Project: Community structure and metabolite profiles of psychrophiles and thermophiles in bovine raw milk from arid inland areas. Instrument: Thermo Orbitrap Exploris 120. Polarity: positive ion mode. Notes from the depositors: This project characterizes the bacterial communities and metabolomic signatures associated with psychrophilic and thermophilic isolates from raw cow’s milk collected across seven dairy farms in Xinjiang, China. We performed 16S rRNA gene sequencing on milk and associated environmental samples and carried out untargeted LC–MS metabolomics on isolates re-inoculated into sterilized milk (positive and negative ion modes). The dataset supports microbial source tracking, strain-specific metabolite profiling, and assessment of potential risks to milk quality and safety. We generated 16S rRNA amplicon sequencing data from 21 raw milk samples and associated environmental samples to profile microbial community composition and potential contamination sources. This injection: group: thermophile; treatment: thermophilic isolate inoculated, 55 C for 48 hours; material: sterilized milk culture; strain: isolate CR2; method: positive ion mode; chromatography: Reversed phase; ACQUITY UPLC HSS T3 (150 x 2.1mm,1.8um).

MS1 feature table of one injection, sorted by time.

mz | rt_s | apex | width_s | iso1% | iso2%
342.374 | 374 | 6.7e4 | 3 | - | -
931.559 | 374 | 5.9e4 | 3 | - | -
287.237 | 374 | 2.1e5 | 2 | - | -
102.128 | 374 | 8.7e4 | 13 | - | -
213.114 | 374 | 6.9e4 | 29 | - | -
318.241 | 374 | 6.8e4 | 3 | - | -
344.316 | 374 | 6.4e4 | 5 | - | -
293.136 | 374 | 2.1e5 | 2 | - | -
360.251 | 374 | 1.5e5 | 2 | - | -
415.357 | 374 | 1.5e5 | 18 | - | -
623.412 | 374 | 1.4e5 | 8 | - | -
296.259 | 374 | 9.9e4 | 4 | - | -
546.489 | 374 | 9.8e4 | 17 | - | -
677.502 | 374 | 8.8e4 | 21 | - | -
473.807 | 374 | 8.7e4 | 8 | - | -
230.248 | 374 | 6.5e4 | 3 | - | -
445.139 | 374 | 3.1e5 | 11 | - | -
197.096 | 374 | 3.1e5 | 3 | - | -
375.367 | 374 | 2.1e5 | 2 | - | -
395.368 | 374 | 1.9e5 | 11 | 29 | -
408.218 | 374 | 1.6e5 | 7 | - | -
614.421 | 374 | 1.0e5 | 8 | - | -
714.507 | 374 | 9.9e4 | 13 | - | -
347.219 | 375 | 4.8e5 | 3 | 28 | -
325.238 | 375 | 4.3e5 | 3 | 20 | -
269.212 | 375 | 4.2e5 | 3 | - | -
852.560 | 375 | 2.6e5 | 35 | - | -
487.298 | 375 | 2.2e5 | 27 | - | -
386.210 | 375 | 9.6e4 | 2 | - | -
289.217 | 375 | 9.5e4 | 2 | - | -
594.377 | 375 | 9.1e4 | 3 | - | -
272.259 | 375 | 6.6e4 | 2 | - | -
369.183 | 375 | 2.9e5 | 3 | - | -
307.227 | 375 | 2.6e5 | 3 | - | -
414.241 | 375 | 2.4e5 | 2 | - | -
111.117 | 375 | 1.8e5 | 3 | - | -
127.112 | 375 | 1.6e5 | 2 | - | -
405.264 | 375 | 1.6e5 | 4 | - | -
369.352 | 375 | 1.4e5 | 19 | - | -
261.222 | 375 | 1.3e5 | 3 | - | -
761.221 | 375 | 1.2e5 | 10 | - | -
592.351 | 375 | 9.7e4 | 6 | - | -
647.394 | 375 | 9.5e4 | 4 | - | -
468.389 | 375 | 6.6e4 | 5 | - | -
497.311 | 375 | 2.8e5 | 3 | - | -
674.441 | 375 | 2.4e5 | 18 | - | -
433.329 | 375 | 2.4e5 | 3 | 48 | -
209.154 | 375 | 2.4e5 | 4 | - | -
391.166 | 375 | 2.1e5 | 2 | - | -
507.330 | 375 | 1.1e5 | 8 | - | -
734.570 | 375 | 8.7e4 | 11 | - | -
235.170 | 375 | 7.3e4 | 2 | - | -
559.517 | 375 | 6.8e4 | 2 | - | -
221.190 | 375 | 6.8e4 | 3 | - | -
593.679 | 375 | 6.1e4 | 2 | - | -
423.274 | 376 | 3.6e5 | 3 | - | -
399.348 | 376 | 2.4e5 | 7 | - | -
387.253 | 376 | 1.1e5 | 2 | - | -
341.305 | 376 | 8.3e4 | 9 | - | -
456.442 | 376 | 1.9e5 | 2 | - | -
182.962 | 376 | 1.5e5 | 11 | - | -
526.432 | 376 | 1.1e5 | 3 | - | -
760.513 | 376 | 1.0e5 | 2 | - | -
716.563 | 376 | 1.0e5 | 4 | - | -
767.484 | 376 | 8.1e4 | 13 | - | -
919.737 | 376 | 8.0e4 | 4 | - | -
620.493 | 376 | 6.9e4 | 4 | - | -
237.185 | 376 | 6.0e4 | 2 | - | -
354.285 | 376 | 3.0e5 | 3 | - | -
985.645 | 376 | 2.3e5 | 4 | - | -
529.463 | 376 | 1.5e5 | 19 | - | -
427.358 | 376 | 1.3e5 | 9 | - | -
512.416 | 376 | 9.8e4 | 4 | - | -
603.534 | 376 | 9.0e4 | 4 | - | -
427.230 | 376 | 6.5e4 | 2 | - | -
544.314 | 376 | 5.4e5 | 2 | 31 | -
356.352 | 376 | 5.1e5 | 3 | 33 | -
963.662 | 376 | 1.5e5 | 3 | - | -
745.502 | 376 | 9.9e4 | 9 | - | -
719.540 | 376 | 9.9e4 | 12 | - | -
610.390 | 376 | 9.7e4 | 7 | - | -
702.509 | 376 | 9.4e4 | 8 | - | -
244.191 | 376 | 8.4e4 | 5 | - | -
727.466 | 376 | 8.0e4 | 4 | - | -
423.180 | 376 | 8.0e4 | 1 | - | -
783.572 | 376 | 7.8e4 | 2 | - | -
281.248 | 376 | 6.7e4 | 4 | - | -
338.307 | 377 | 3.4e5 | 3 | - | -
622.408 | 377 | 3.1e5 | 10 | - | -
333.205 | 377 | 2.0e5 | 4 | - | -
386.364 | 377 | 1.8e5 | 3 | - | -
440.318 | 377 | 1.5e5 | 3 | - | -
323.222 | 377 | 1.1e5 | 3 | - | -
652.370 | 377 | 9.5e4 | 8 | - | -
345.205 | 377 | 8.3e4 | 2 | - | -
668.178 | 377 | 8.0e4 | 4 | - | -
109.101 | 377 | 7.9e4 | 4 | - | -
566.345 | 377 | 7.2e4 | 4 | - | -
280.097 | 377 | 6.6e4 | 2 | - | -
801.686 | 377 | 2.7e5 | 39 | 50 | -
393.241 | 377 | 1.6e5 | 12 | - | -
986.647 | 377 | 1.3e5 | 3 | - | -
382.210 | 377 | 1.2e5 | 3 | - | -
359.242 | 377 | 1.2e5 | 4 | - | -
129.091 | 377 | 9.7e4 | 2 | - | -
405.218 | 377 | 3.9e5 | 19 | 31 | -
115.075 | 377 | 1.6e5 | 2 | - | -
781.556 | 377 | 1.2e5 | 18 | - | -
418.336 | 377 | 1.1e5 | 2 | - | -
428.216 | 377 | 1.0e5 | 4 | - | -
581.366 | 377 | 8.1e4 | 6 | - | -
859.524 | 377 | 7.4e4 | 2 | - | -
113.096 | 378 | 3.0e5 | 3 | - | -
996.597 | 378 | 1.1e5 | 7 | - | -
383.368 | 378 | 1.1e5 | 14 | - | -
812.615 | 378 | 9.5e4 | 3 | - | -
644.394 | 378 | 9.2e4 | 6 | - | -
669.376 | 378 | 8.8e4 | 3 | - | -
626.385 | 378 | 8.7e4 | 2 | - | -
179.107 | 378 | 7.7e4 | 2 | - | -
772.585 | 378 | 7.5e4 | 2 | - | -
889.574 | 378 | 7.1e4 | 3 | - | -
391.246 | 378 | 2.6e5 | 4 | - | -
280.264 | 378 | 2.5e5 | 4 | - | -
382.368 | 378 | 1.9e5 | 2 | - | -
520.340 | 378 | 1.6e5 | 7 | - | -
301.216 | 378 | 1.6e5 | 2 | - | -
317.211 | 378 | 1.1e5 | 4 | - | -
357.134 | 378 | 9.4e4 | 2 | - | -
123.092 | 378 | 8.8e4 | 4 | - | -
340.285 | 378 | 7.7e4 | 1 | - | -
564.463 | 378 | 2.8e5 | 3 | 37 | -
339.318 | 378 | 2.6e5 | 2 | - | -
224.989 | 378 | 1.5e5 | 3 | - | -
197.154 | 378 | 1.4e5 | 3 | - | -
299.092 | 378 | 1.3e5 | 2 | - | -
299.200 | 378 | 1.2e5 | 5 | - | -
393.207 | 378 | 1.1e5 | 12 | - | -
787.670 | 378 | 2.6e5 | 43 | 53 | -
719.463 | 378 | 1.5e5 | 11 | - | -
407.848 | 378 | 1.3e5 | 3 | - | -
399.850 | 378 | 1.3e5 | 4 | - | -
262.180 | 378 | 1.2e5 | 11 | - | -
103.956 | 378 | 8.1e4 | 7 | - | -
141.984 | 378 | 7.9e4 | 3 | - | -
690.436 | 378 | 7.1e4 | 5 | - | -
503.300 | 378 | 6.9e4 | 3 | - | -
372.348 | 379 | 3.1e5 | 3 | - | -
338.385 | 379 | 2.5e5 | 4 | - | -
111.522 | 379 | 2.1e5 | 7 | - | -
782.568 | 379 | 1.4e5 | 20 | - | -
615.140 | 379 | 1.1e5 | 4 | - | -
811.602 | 379 | 8.7e4 | 3 | - | -
741.195 | 379 | 7.7e4 | 4 | - | -
361.155 | 379 | 1.6e5 | 3 | - | -
693.448 | 379 | 1.3e5 | 12 | - | -
853.564 | 379 | 1.3e5 | 30 | - | -
646.411 | 379 | 1.2e5 | 3 | - | -
675.444 | 379 | 1.2e5 | 9 | - | -
371.103 | 379 | 1.1e5 | 10 | - | -
331.285 | 379 | 1.0e5 | 1 | - | -
284.285 | 379 | 1.0e5 | 1 | - | -
639.217 | 379 | 9.7e4 | 3 | - | -
319.227 | 379 | 9.1e4 | 6 | - | -
528.319 | 379 | 3.3e5 | 3 | - | -
313.274 | 379 | 1.7e5 | 7 | - | -
269.081 | 379 | 1.6e5 | 3 | - | -
237.222 | 379 | 1.6e5 | 3 | - | -
874.484 | 379 | 1.2e5 | 2 | - | -
746.568 | 379 | 1.1e5 | 9 | - | -
296.295 | 379 | 1.1e5 | 2 | - | -
358.952 | 379 | 8.7e4 | 2 | - | -
577.127 | 379 | 8.0e4 | 2 | - | -
556.442 | 379 | 7.5e4 | 4 | - | -
637.392 | 379 | 7.3e4 | 3 | - | -
229.200 | 379 | 6.4e4 | 3 | - | -
293.212 | 380 | 5.8e5 | 4 | 21 | -
255.232 | 380 | 2.9e5 | 4 | - | -
303.233 | 380 | 1.9e5 | 5 | - | -
677.372 | 380 | 1.8e5 | 2 | - | -
800.617 | 380 | 1.4e5 | 20 | - | -
672.418 | 380 | 1.3e5 | 2 | - | -
602.523 | 380 | 1.2e5 | 8 | - | -
409.384 | 380 | 1.1e5 | 13 | - | -
193.159 | 380 | 9.0e4 | 3 | - | -
272.259 | 380 | 7.9e4 | 3 | - | -
291.196 | 380 | 4.3e5 | 3 | - | -
276.159 | 380 | 3.5e5 | 3 | - | -
789.620 | 380 | 3.2e5 | 21 | - | -
385.333 | 380 | 1.9e5 | 21 | 58 | -
931.553 | 380 | 1.4e5 | 4 | - | -
406.201 | 380 | 1.1e5 | 3 | - | -
326.378 | 380 | 1.0e5 | 6 | - | -
281.248 | 380 | 8.4e4 | 3 | - | -
584.453 | 380 | 4.1e5 | 2 | 52 | -
268.264 | 380 | 1.7e5 | 8 | - | -
837.542 | 380 | 1.4e5 | 30 | - | -
178.991 | 380 | 1.3e5 | 6 | - | -
663.418 | 380 | 1.0e5 | 2 | - | -
100.942 | 380 | 1.0e5 | 1 | - | -
112.021 | 380 | 8.4e4 | 4 | - | -
475.346 | 381 | 2.6e5 | 30 | 36 | -
275.201 | 381 | 2.6e5 | 5 | - | -
394.404 | 381 | 1.8e5 | 2 | - | -
122.097 | 381 | 1.4e5 | 3 | - | -
504.325 | 381 | 1.4e5 | 19 | - | -
570.459 | 381 | 1.2e5 | 7 | - | -
626.384 | 381 | 1.1e5 | 3 | - | -
359.219 | 381 | 1.1e5 | 2 | - | -
349.236 | 381 | 1.0e5 | 1 | - | -
885.497 | 381 | 9.8e4 | 3 | - | -
430.389 | 381 | 2.2e5 | 2 | - | -
646.453 | 381 | 1.6e5 | 5 | - | -
390.298 | 381 | 1.4e5 | 8 | - | -
599.504 | 381 | 1.2e5 | 11 | - | -
526.432 | 381 | 1.1e5 | 2 | - | -
742.538 | 381 | 1.0e5 | 2 | - | -
831.426 | 381 | 9.2e4 | 2 | - | -
338.307 | 381 | 5.7e5 | 4 | - | -
675.677 | 381 | 5.6e5 | 8 | 50 | -
380.339 | 381 | 1.7e5 | 9 | - | -
609.290 | 381 | 1.5e5 | 7 | - | -
894.726 | 381 | 1.1e5 | 3 | - | -
614.421 | 381 | 8.9e4 | 2 | - | -
748.621 | 381 | 7.9e4 | 2 | - | -
858.520 | 381 | 2.0e5 | 29 | - | -
109.022 | 381 | 1.4e5 | 3 | - | -
356.071 | 381 | 1.0e5 | 3 | - | -
239.149 | 381 | 1.0e5 | 7 | - | -
884.545 | 381 | 1.0e5 | 3 | - | -
482.406 | 381 | 9.4e4 | 5 | - | -
684.651 | 381 | 9.4e4 | 2 | - | -
889.573 | 381 | 8.6e4 | 2 | - | -
322.319 | 382 | 5.2e5 | 12 | 20 | -
580.362 | 382 | 2.0e5 | 10 | - | -
480.311 | 382 | 1.6e5 | 4 | - | -
454.293 | 382 | 1.5e5 | 5 | - | -
910.751 | 382 | 1.4e5 | 4 | - | -
354.933 | 382 | 1.4e5 | 77 | - | -
814.638 | 382 | 1.2e5 | 10 | - | -
685.475 | 382 | 1.1e5 | 6 | - | -
223.170 | 382 | 1.1e5 | 2 | - | -
762.529 | 382 | 1.1e5 | 1 | - | -
368.389 | 382 | 1.0e5 | 3 | - | -
392.844 | 382 | 8.5e4 | 3 | - | -
670.662 | 382 | 7.7e4 | 1 | - | -
327.079 | 382 | 4.3e5 | 3 | - | -
437.374 | 382 | 4.1e5 | 3 | 34 | -
837.210 | 382 | 2.6e5 | 2 | - | -
191.143 | 382 | 2.1e5 | 1 | - | -
699.224 | 382 | 1.9e5 | 2 | - | -
781.394 | 382 | 1.8e5 | 4 | - | -
397.201 | 382 | 1.5e5 | 3 | - | -
727.466 | 382 | 1.4e5 | 4 | - | -
745.557 | 382 | 1.4e5 | 9 | - | -
701.509 | 382 | 1.3e5 | 8 | - | -
191.180 | 382 | 9.8e4 | 6 | - | -
235.170 | 382 | 9.7e4 | 6 | - | -
844.313 | 382 | 2.9e5 | 2 | 61 | -
563.171 | 382 | 1.9e5 | 2 | - | -
681.213 | 382 | 1.2e5 | 2 | - | -
102.128 | 382 | 9.5e4 | 3 | - | -
309.076 | 383 | 3.0e5 | 3 | - | -
110.522 | 383 | 1.9e5 | 3 | - | -
666.508 | 383 | 1.6e5 | 17 | - | -
340.393 | 383 | 3.1e5 | 5 | - | -
251.165 | 383 | 2.6e5 | 4 | - | -
483.199 | 383 | 2.5e5 | 2 | - | -
398.842 | 383 | 1.8e5 | 8 | - | -
717.446 | 383 | 1.7e5 | 7 | - | -
735.944 | 383 | 1.5e5 | 2 | - | -
732.556 | 383 | 1.3e5 | 10 | - | -
304.309 | 383 | 1.1e5 | 2 | - | -
478.245 | 383 | 1.0e5 | 1 | - | -
186.981 | 383 | 6.6e4 | 2 | - | -
341.351 | 383 | 4.7e5 | 11 | - | -
374.267 | 383 | 4.2e5 | 2 | - | -
100.011 | 383 | 3.4e5 | 2 | - | -
219.175 | 383 | 2.1e5 | 4 | - | -
241.178 | 383 | 2.1e5 | 3 | - | -
453.336 | 383 | 2.0e5 | 4 | - | -
301.217 | 383 | 1.7e5 | 3 | - | -
688.201 | 383 | 1.6e5 | 6 | - | -
429.373 | 383 | 1.5e5 | 6 | - | -
579.384 | 383 | 1.4e5 | 11 | - | -
342.374 | 383 | 1.4e5 | 5 | - | -
201.164 | 383 | 1.4e5 | 6 | - | -
885.610 | 383 | 1.3e5 | 3 | - | -
689.496 | 383 | 1.0e5 | 2 | - | -
219.138 | 383 | 9.7e4 | 2 | - | -
323.146 | 383 | 9.3e4 | 8 | - | -
379.336 | 383 | 4.5e5 | 20 | - | -
816.703 | 383 | 2.0e5 | 29 | - | -
104.107 | 383 | 1.1e5 | 12 | - | -
337.237 | 384 | 1.6e5 | 4 | - | -
219.196 | 384 | 1.4e5 | 4 | - | -
916.709 | 384 | 1.4e5 | 7 | - | -
919.587 | 384 | 1.2e5 | 4 | - | -
385.835 | 384 | 1.6e5 | 2 | - | -
280.163 | 384 | 1.5e5 | 10 | - | -
399.359 | 384 | 4.0e5 | 5 | - | -
218.191 | 384 | 3.5e5 | 3 | - | -
356.390 | 384 | 2.9e5 | 2 | - | -
384.348 | 384 | 2.9e5 | 11 | - | -
995.593 | 384 | 2.9e5 | 9 | 75 | -
647.394 | 384 | 2.5e5 | 4 | - | -
634.409 | 384 | 2.4e5 | 2 | - | -
785.589 | 384 | 2.1e5 | 7 | - | -
693.526 | 384 | 1.9e5 | 18 | - | -
509.279 | 384 | 1.8e5 | 11 | - | -
300.353 | 384 | 1.5e5 | 3 | - | -
393.208 | 384 | 1.4e5 | 5 | - | -
714.508 | 384 | 1.4e5 | 7 | - | -
407.185 | 384 | 1.3e5 | 2 | - | -
668.178 | 384 | 1.2e5 | 3 | - | -
103.956 | 384 | 9.6e4 | 4 | - | -
338.307 | 385 | 4.4e5 | 2 | - | -
392.341 | 385 | 2.5e5 | 11 | - | -
780.552 | 385 | 2.3e5 | 3 | 54 | -
309.223 | 385 | 1.9e5 | 2 | - | -
370.368 | 385 | 1.7e5 | 4 | - | -
990.638 | 385 | 1.5e5 | 9 | - | -
647.459 | 385 | 1.4e5 | 7 | - | -
303.305 | 385 | 3.7e5 | 12 | - | -
244.264 | 385 | 1.1e5 | 5 | - | -
710.519 | 385 | 3.7e5 | 6 | - | -
744.554 | 385 | 2.7e5 | 19 | - | -
761.586 | 385 | 2.2e5 | 7 | - | -
761.221 | 385 | 1.8e5 | 6 | - | -
810.601 | 385 | 1.7e5 | 11 | - | -
125.071 | 385 | 1.3e5 | 15 | - | -
391.285 | 385 | 3.0e5 | 75 | - | -
327.233 | 385 | 2.7e5 | 2 | - | -
727.466 | 385 | 1.9e5 | 1 | - | -
541.121 | 385 | 1.6e5 | 9 | - | -
780.390 | 386 | 3.3e5 | 14 | - | -
110.522 | 386 | 2.6e5 | 3 | - | -
237.661 | 386 | 5.6e5 | 5 | - | -
267.172 | 386 | 5.6e5 | 2 | - | -
200.973 | 386 | 5.4e5 | 56 | - | -
438.267 | 386 | 3.7e5 | 4 | - | -
426.228 | 386 | 3.1e5 | 4 | - | -
355.070 | 386 | 2.9e5 | 9 | - | -
685.398 | 386 | 2.1e5 | 3 | - | -
616.401 | 386 | 2.1e5 | 6 | - | -
182.191 | 386 | 1.9e5 | 9 | - | -
414.381 | 386 | 1.9e5 | 11 | - | -
195.123 | 386 | 1.8e5 | 6 | - | -
548.443 | 386 | 1.8e5 | 3 | - | -
534.349 | 386 | 1.6e5 | 8 | - | -
427.212 | 386 | 5.3e5 | 7 | - | -
363.374 | 386 | 4.3e5 | 2 | - | -
482.360 | 386 | 3.1e5 | 23 | - | -
330.098 | 386 | 3.0e5 | 2 | - | -
609.358 | 386 | 2.9e5 | 6 | - | -
651.408 | 386 | 2.9e5 | 7 | - | -
688.492 | 386 | 2.5e5 | 5 | - | -
669.377 | 386 | 2.2e5 | 4 | - | -
651.366 | 386 | 2.2e5 | 8 | - | -
638.404 | 387 | 4.4e5 | 9 | 66 | -
591.348 | 387 | 4.0e5 | 10 | - | -
800.616 | 387 | 1.7e5 | 3 | - | -
199.181 | 387 | 1.3e5 | 9 | - | -
114.066 | 387 | 1.2e5 | 2 | - | -
130.050 | 387 | 2.7e5 | 149 | - | -
296.258 | 387 | 2.3e5 | 4 | - | -
693.448 | 387 | 1.4e5 | 3 | - | -
271.227 | 387 | 5.5e5 | 6 | - | -
109.022 | 387 | 3.7e5 | 2 | - | -
217.148 | 387 | 2.7e5 | 3 | - | -
114.091 | 387 | 1.9e5 | 9 | - | -
574.492 | 387 | 1.8e5 | 9 | - | -
100.510 | 388 | 3.0e5 | 2 | - | -
318.241 | 388 | 2.7e5 | 5 | - | -
622.633 | 388 | 2.2e5 | 6 | - | -
210.637 | 388 | 5.6e5 | 3 | - | -
321.243 | 388 | 4.8e5 | 4 | - | -
651.481 | 388 | 4.6e5 | 2 | - | -
567.583 | 388 | 4.2e5 | 5 | - | -
301.202 | 388 | 2.7e5 | 3 | - | -
539.336 | 388 | 2.0e5 | 2 | - | -
615.181 | 388 | 1.7e5 | 3 | - | -
484.372 | 388 | 5.3e5 | 5 | - | -
621.630 | 389 | 4.5e5 | 6 | - | -
231.652 | 389 | 3.7e5 | 3 | - | -
524.391 | 389 | 2.8e5 | 9 | - | -
956.768 | 389 | 2.6e5 | 2 | - | -
425.247 | 389 | 5.4e5 | 5 | - | -
365.269 | 389 | 4.5e5 | 3 | - | -
339.232 | 389 | 4.3e5 | 2 | - | -
408.420 | 389 | 3.1e5 | 3 | - | -
343.341 | 389 | 3.0e5 | 7 | - | -
298.666 | 389 | 2.8e5 | 6 | - | -
278.153 | 389 | 2.7e5 | 8 | - | -
297.243 | 389 | 2.6e5 | 6 | - | -
266.248 | 389 | 2.6e5 | 6 | - | -
465.355 | 389 | 2.5e5 | 5 | - | -
638.216 | 389 | 2.3e5 | 6 | - | -
718.538 | 389 | 3.5e5 | 6 | - | -
442.425 | 389 | 3.5e5 | 1 | - | -
